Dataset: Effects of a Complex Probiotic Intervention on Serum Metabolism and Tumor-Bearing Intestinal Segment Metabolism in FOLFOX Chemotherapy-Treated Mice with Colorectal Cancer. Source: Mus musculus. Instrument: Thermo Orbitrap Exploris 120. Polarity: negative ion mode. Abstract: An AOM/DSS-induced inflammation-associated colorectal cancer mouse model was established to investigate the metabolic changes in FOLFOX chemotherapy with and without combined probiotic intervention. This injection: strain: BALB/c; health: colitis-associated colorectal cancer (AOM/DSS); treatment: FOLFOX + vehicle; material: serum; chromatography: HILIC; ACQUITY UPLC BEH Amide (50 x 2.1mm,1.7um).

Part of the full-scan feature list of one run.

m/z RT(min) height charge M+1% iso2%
382.113 1.00 3.7e5 - - -
445.206 1.00 3.6e5 1 26 -
227.053 1.00 3.1e5 - - -
448.181 1.00 1.8e5 - - -
265.066 1.00 1.6e5 - - -
143.071 1.00 1.5e5 - - -
242.021 1.00 9.0e4 - - -
114.019 1.00 8.3e4 - - -
383.290 1.00 7.6e4 - - -
430.206 1.00 7.5e4 - - -
319.226 1.00 7.3e4 - - -
146.045 1.00 6.6e4 - - -
235.973 1.01 3.5e5 - - -
205.159 1.01 3.1e5 - - -
125.024 1.01 3.0e5 - - -
286.068 1.01 2.5e5 - - -
194.045 1.01 2.3e5 - - -
186.055 1.01 1.4e5 - - -
870.675 1.01 9.3e4 - - -
179.038 1.01 8.7e4 - - -
302.042 1.01 8.6e4 - - -
185.117 1.01 7.8e4 - - -
328.033 1.02 1.6e5 - - -
308.116 1.02 1.4e5 - - -
226.047 1.02 1.2e5 - - -
433.279 1.02 1.1e5 - - -
459.294 1.02 9.2e4 - - -
76.970 1.02 9.2e4 - - -
217.002 1.03 1.4e6 1 10 -
295.102 1.03 7.9e5 1 14 -
363.217 1.03 7.1e5 - - -
159.029 1.03 4.9e5 - - -
478.292 1.03 1.8e5 - - -
310.113 1.03 1.5e5 - - -
368.214 1.03 1.2e5 - - -
228.159 1.03 1.0e5 - - -
119.059 1.03 1.0e5 - - -
270.064 1.03 9.4e4 - - -
326.186 1.03 9.1e4 - - -
198.113 1.03 8.8e4 - - -
331.102 1.03 8.3e4 - - -
383.093 1.03 6.5e4 - - -
168.033 1.04 4.6e5 - - -
242.069 1.04 3.6e5 - - -
199.058 1.04 3.4e5 - - -
147.066 1.04 2.6e5 - - -
441.248 1.04 1.6e5 - - -
145.050 1.04 1.6e5 - - -
241.216 1.04 1.3e5 - - -
143.991 1.04 1.3e5 - - -
191.082 1.04 1.2e5 - - -
117.050 1.04 1.2e5 - - -
179.996 1.04 1.1e5 - - -
271.082 1.04 1.0e5 - - -
541.262 1.04 9.7e4 - - -
232.924 1.04 8.6e4 - - -
173.071 1.04 7.9e4 - - -
156.990 1.06 1.2e6 - - -
137.035 1.06 5.0e5 - - -
313.237 1.06 3.8e5 1 18 -
223.019 1.06 1.1e5 - - -
234.975 1.06 9.1e4 - - -
926.610 1.06 8.9e4 - - -
202.032 1.06 8.8e4 - - -
201.112 1.06 8.7e4 - - -
763.592 1.06 8.2e4 - - -
245.043 1.06 8.0e4 - - -
239.059 1.06 7.8e4 - - -
195.050 1.06 7.1e4 - - -
580.362 1.06 7.1e4 - - -
308.097 1.06 6.8e4 - - -
146.965 1.07 1.1e6 - - -
354.118 1.07 1.9e5 - - -
364.220 1.07 1.7e5 - - -
480.308 1.07 1.7e5 - - -
253.018 1.07 8.5e4 - - -
144.030 1.07 8.0e4 - - -
267.107 1.08 9.7e5 1 12 -
327.092 1.08 3.9e5 - - -
405.284 1.08 2.8e5 - - -
212.040 1.08 2.4e5 - - -
163.060 1.08 2.3e5 - - -
253.071 1.08 2.2e5 - - -
238.071 1.08 1.9e5 - - -
539.248 1.08 1.8e5 - - -
476.277 1.08 1.8e5 - - -
337.235 1.08 1.5e5 - - -
594.879 1.08 1.3e5 - - -
555.316 1.08 1.3e5 - - -
193.050 1.08 1.1e5 - - -
158.988 1.08 1.1e5 - - -
191.001 1.08 1.0e5 - - -
251.058 1.08 9.2e4 - - -
143.034 1.08 9.2e4 - - -
231.978 1.08 7.9e4 - - -
789.611 1.08 7.2e4 - - -
205.035 1.08 6.8e4 - - -
116.035 1.08 6.4e4 - - -
299.097 1.09 1.0e6 1 12 9
865.640 1.09 6.1e5 1 63 -
377.268 1.09 4.8e5 1 26 -
863.625 1.09 2.9e5 1 48 -
511.253 1.09 2.7e5 - - -
431.300 1.09 2.1e5 - - -
429.284 1.09 1.9e5 - - -
433.316 1.09 1.8e5 - - -
239.076 1.09 1.6e5 - - -
893.608 1.09 1.4e5 - - -
541.336 1.09 1.1e5 - - -
891.659 1.09 1.0e5 - - -
527.321 1.10 2.4e5 - - -
135.066 1.10 2.2e5 - - -
162.939 1.10 2.1e5 - - -
144.967 1.10 1.5e5 - - -
873.700 1.10 1.3e5 - - -
835.593 1.10 1.1e5 - - -
203.128 1.10 7.6e4 - - -
155.020 1.10 7.2e4 - - -
167.034 1.10 7.0e4 - - -
325.064 1.11 7.3e5 - - -
331.077 1.11 5.2e5 - - -
867.657 1.11 4.6e5 1 42 -
361.124 1.11 4.1e5 - - -
341.038 1.11 2.4e5 - - -
448.135 1.11 1.7e5 - - -
223.081 1.11 1.4e5 - - -
882.550 1.11 1.2e5 - - -
262.024 1.11 1.1e5 - - -
192.051 1.11 1.0e5 - - -
254.989 1.11 9.9e4 - - -
359.186 1.11 9.4e4 - - -
303.082 1.12 9.9e5 1 12 -
111.019 1.12 7.9e5 - - -
424.196 1.12 5.4e5 1 22 -
301.020 1.12 3.9e5 - - -
116.972 1.12 3.3e5 - - -
487.130 1.12 3.3e5 - - -
177.022 1.12 2.9e5 - - -
316.993 1.12 2.0e5 - - -
898.539 1.12 1.8e5 - - -
118.969 1.12 1.3e5 - - -
205.028 1.12 1.3e5 - - -
276.127 1.12 1.3e5 - - -
339.253 1.12 1.1e5 - - -
593.369 1.12 1.1e5 - - -
132.946 1.12 9.5e4 - - -
161.008 1.12 9.2e4 - - -
377.207 1.12 8.7e4 - - -
465.303 1.12 7.1e4 - - -
136.862 1.12 7.1e4 - - -
337.118 1.12 6.7e4 - - -
119.946 1.13 1.0e6 - - -
236.092 1.13 1.0e6 1 13 -
226.011 1.13 7.6e5 - - -
605.270 1.13 6.5e5 1 35 -
200.056 1.13 4.7e5 - - -
183.006 1.13 3.9e5 - - -
290.142 1.13 3.6e5 - - -
367.044 1.13 3.4e5 - - -
135.920 1.13 3.0e5 - - -
121.944 1.13 2.8e5 - - -
241.011 1.13 2.3e5 - - -
452.277 1.13 2.3e5 - - -
110.024 1.13 2.2e5 - - -
192.958 1.13 1.5e5 - - -
607.285 1.13 1.4e5 - - -
209.948 1.13 1.4e5 - - -
82.954 1.13 1.3e5 - - -
244.058 1.13 1.3e5 - - -
254.068 1.13 1.2e5 - - -
237.123 1.13 1.2e5 - - -
300.748 1.13 1.1e5 - - -
152.035 1.13 1.1e5 - - -
221.029 1.13 9.9e4 - - -
130.014 1.13 9.4e4 - - -
213.029 1.13 9.2e4 - - -
440.177 1.13 8.9e4 - - -
275.093 1.13 6.9e4 - - -
311.222 1.14 1.9e6 1 19 -
369.227 1.14 1.4e6 1 24 -
226.995 1.14 1.3e6 - - -
199.037 1.14 7.3e5 - - -
369.060 1.14 6.3e5 - - -
405.203 1.14 5.8e5 1 27 37
136.891 1.14 5.0e5 - - -
228.993 1.14 4.5e5 - - -
123.902 1.14 3.7e5 - - -
397.177 1.14 3.7e5 1 28 33
201.034 1.14 2.6e5 - - -
850.486 1.14 2.1e5 1 50 69
870.622 1.14 2.1e5 1 66 -
878.516 1.14 2.0e5 - - -
168.857 1.14 1.7e5 - - -
899.552 1.14 1.7e5 1 62 -
150.886 1.14 1.6e5 - - -
152.883 1.14 1.4e5 - - -
896.489 1.14 1.3e5 - - -
166.860 1.14 1.3e5 - - -
765.564 1.14 1.3e5 - - -
417.203 1.14 1.2e5 - - -
894.492 1.14 1.1e5 - - -
160.024 1.14 1.1e5 - - -
171.888 1.14 1.1e5 - - -
140.035 1.14 1.0e5 - - -
395.099 1.14 8.5e4 - - -
806.543 1.14 7.9e4 - - -
820.560 1.15 1.8e6 1 57 43
110.898 1.15 1.7e6 - - -
794.541 1.15 1.3e6 1 42 35
840.529 1.15 7.2e5 1 38 41
222.026 1.15 6.4e5 - - -
816.529 1.15 6.1e5 1 40 -
96.922 1.15 4.6e5 - - -
818.539 1.15 3.7e5 - - -
413.245 1.15 3.6e5 1 27 26
427.260 1.15 3.5e5 - - -
868.558 1.15 3.3e5 1 56 62
811.549 1.15 3.2e5 1 52 43
112.895 1.15 3.1e5 - - -
867.611 1.15 3.0e5 - - -
135.894 1.15 2.4e5 - - -
144.869 1.15 2.3e5 - - -
577.300 1.15 2.0e5 - - -
125.900 1.15 2.0e5 - - -
768.529 1.15 1.9e5 - - -
868.465 1.15 1.7e5 - - -
297.073 1.15 1.7e5 - - -
403.188 1.15 1.7e5 - - -
347.083 1.15 1.6e5 - - -
182.834 1.15 1.6e5 - - -
738.539 1.15 1.5e5 - - -
739.539 1.15 1.4e5 - - -
345.154 1.15 1.4e5 - - -
880.523 1.15 1.4e5 1 84 -
917.539 1.15 1.3e5 - - -
399.193 1.15 1.3e5 - - -
182.949 1.15 1.3e5 - - -
866.462 1.15 1.3e5 - - -
171.040 1.15 1.1e5 - - -
186.113 1.15 1.1e5 - - -
552.308 1.15 1.0e5 - - -
182.929 1.15 1.0e5 - - -
371.103 1.15 8.1e4 - - -
231.008 1.15 6.7e4 - - -
307.083 1.17 3.8e5 - - -
146.866 1.17 2.3e5 - - -
164.839 1.17 1.8e5 - - -
162.842 1.17 1.7e5 - - -
281.014 1.17 1.4e5 - - -
398.103 1.17 1.0e5 - - -
253.018 1.18 2.8e5 - - -
97.965 1.18 1.5e5 - - -
871.341 1.21 2.4e5 - - -
1019.005 1.21 1.5e5 - - -
426.987 1.21 1.2e5 - - -
840.327 1.21 1.2e5 3 221 -
848.011 1.21 1.2e5 - - -
140.975 1.22 9.0e5 - - -
245.077 1.22 8.0e5 - - -
308.072 1.22 7.3e5 - - -
208.985 1.22 4.3e5 - - -
834.675 1.22 2.6e5 - - -
641.662 1.22 2.6e5 - - -
497.658 1.22 2.2e5 - - -
516.657 1.22 2.0e5 - - -
767.332 1.22 1.8e5 - - -
301.981 1.22 1.8e5 - - -
1050.347 1.22 1.8e5 - - -
952.017 1.22 1.6e5 - - -
932.003 1.22 1.5e5 - - -
657.998 1.22 1.5e5 - - -
623.994 1.22 1.5e5 - - -
892.006 1.22 1.4e5 - - -
836.337 1.22 1.4e5 - - -
976.682 1.22 1.3e5 - - -
692.002 1.22 1.2e5 - - -
170.022 1.22 1.1e5 - - -
948.743 1.22 9.9e4 - - -
838.003 1.23 1.1e6 - - -
142.972 1.23 8.9e5 - - -
195.975 1.23 7.2e5 - - -
148.028 1.23 6.4e5 - - -
838.670 1.23 6.0e5 - - -
839.334 1.23 5.4e5 - - -
193.978 1.23 5.3e5 - - -
694.665 1.23 4.4e5 - - -
695.996 1.23 4.3e5 - - -
872.676 1.23 3.7e5 - - -
231.027 1.23 3.5e5 - - -
927.673 1.23 3.0e5 - - -
784.335 1.23 2.9e5 - - -
229.011 1.23 2.7e5 - - -
500.321 1.23 2.3e5 - - -
259.021 1.23 2.1e5 - - -
371.075 1.23 1.9e5 - - -
605.661 1.23 1.9e5 - - -
640.330 1.23 1.9e5 - - -
1053.674 1.23 1.9e5 - - -
462.988 1.23 1.9e5 - - -
330.480 1.23 1.8e5 - - -
841.332 1.23 1.8e5 - - -
553.324 1.23 1.8e5 - - -
981.007 1.23 1.7e5 - - -
356.981 1.23 1.7e5 - - -
355.983 1.23 1.7e5 - - -
517.988 1.23 1.7e5 - - -
839.662 1.23 1.6e5 - - -
587.993 1.23 1.6e5 - - -
1056.006 1.23 1.6e5 - - -
819.670 1.23 1.5e5 - - -
678.329 1.23 1.4e5 - - -
211.000 1.23 1.4e5 - - -
464.985 1.23 1.3e5 - - -
248.979 1.23 1.3e5 - - -
1024.018 1.23 1.2e5 - - -
199.001 1.23 1.2e5 - - -
327.484 1.23 1.1e5 - - -
846.015 1.23 1.0e5 - - -
876.669 1.23 1.0e5 - - -
498.989 1.24 3.6e5 - - -
693.333 1.24 3.1e5 1 40 -
692.667 1.24 2.2e5 - - -
150.025 1.24 2.2e5 - - -
515.991 1.24 2.1e5 - - -
517.322 1.24 2.0e5 - - -
112.051 1.24 2.0e5 - - -
925.676 1.24 1.9e5 - - -
200.032 1.24 1.9e5 - - -
606.326 1.24 1.8e5 - - -
781.671 1.24 1.8e5 - - -
198.953 1.24 1.7e5 - - -
766.001 1.24 1.7e5 - - -
731.331 1.24 1.5e5 - - -
500.986 1.24 1.4e5 - - -
210.982 1.24 1.2e5 - - -
642.993 1.24 1.2e5 - - -
302.065 1.24 1.2e5 - - -
643.658 1.24 1.2e5 - - -
407.988 1.24 1.1e5 - - -
305.008 1.24 1.1e5 - - -
233.024 1.24 1.0e5 - - -
783.669 1.25 3.1e5 - - -
499.655 1.25 2.6e5 - - -
136.028 1.25 2.4e5 - - -
834.009 1.25 2.1e5 - - -
212.032 1.25 2.0e5 - - -
838.333 1.25 1.9e5 - - -
766.666 1.25 1.8e5 - - -
328.483 1.25 1.7e5 - - -
837.672 1.25 1.7e5 - - -
765.336 1.25 1.7e5 - - -
931.006 1.25 1.5e5 - - -
947.750 1.25 1.5e5 2 80 -
661.326 1.25 1.4e5 - - -
326.087 1.25 1.3e5 - - -
303.979 1.25 1.3e5 - - -
184.986 1.25 1.1e5 - - -
804.665 1.25 1.1e5 - - -
586.662 1.25 1.0e5 - - -
781.007 1.25 9.5e4 - - -
427.653 1.25 9.5e4 - - -
518.654 1.25 9.2e4 - - -
693.999 1.27 4.7e5 - - -
695.330 1.27 4.6e5 - - -
835.341 1.27 4.0e5 - - -
696.662 1.27 3.7e5 - - -
132.867 1.27 3.4e5 - - -
89.969 1.27 3.3e5 - - -
697.328 1.27 2.7e5 - - -
329.481 1.27 1.9e5 - - -
659.329 1.27 1.9e5 - - -
1055.006 1.27 1.8e5 - - -
800.005 1.27 1.7e5 - - -
677.663 1.27 1.6e5 - - -
354.985 1.27 1.6e5 - - -
676.332 1.27 1.5e5 - - -
217.011 1.27 1.5e5 - - -
1017.674 1.27 1.4e5 - - -
1054.340 1.27 1.4e5 - - -
1064.015 1.27 1.3e5 - - -
1034.013 1.27 1.3e5 - - -
515.325 1.27 1.3e5 - - -
604.330 1.27 1.3e5 - - -
1170.270 1.27 1.2e5 - - -
963.008 1.27 9.8e4 - - -
836.006 1.28 7.8e5 - - -
197.972 1.28 3.4e5 - - -
498.324 1.28 2.5e5 - - -
659.995 1.28 1.9e5 - - -
675.666 1.28 1.5e5 - - -
587.327 1.28 1.5e5 - - -
208.934 1.28 1.4e5 - - -
979.012 1.28 1.4e5 - - -
409.984 1.28 1.2e5 - - -
136.863 1.28 1.2e5 - - -
875.667 1.28 9.7e4 - - -
836.674 1.29 6.5e5 - - -
552.658 1.29 2.3e5 - - -
157.027 1.29 2.1e5 - - -
1017.009 1.29 1.9e5 - - -
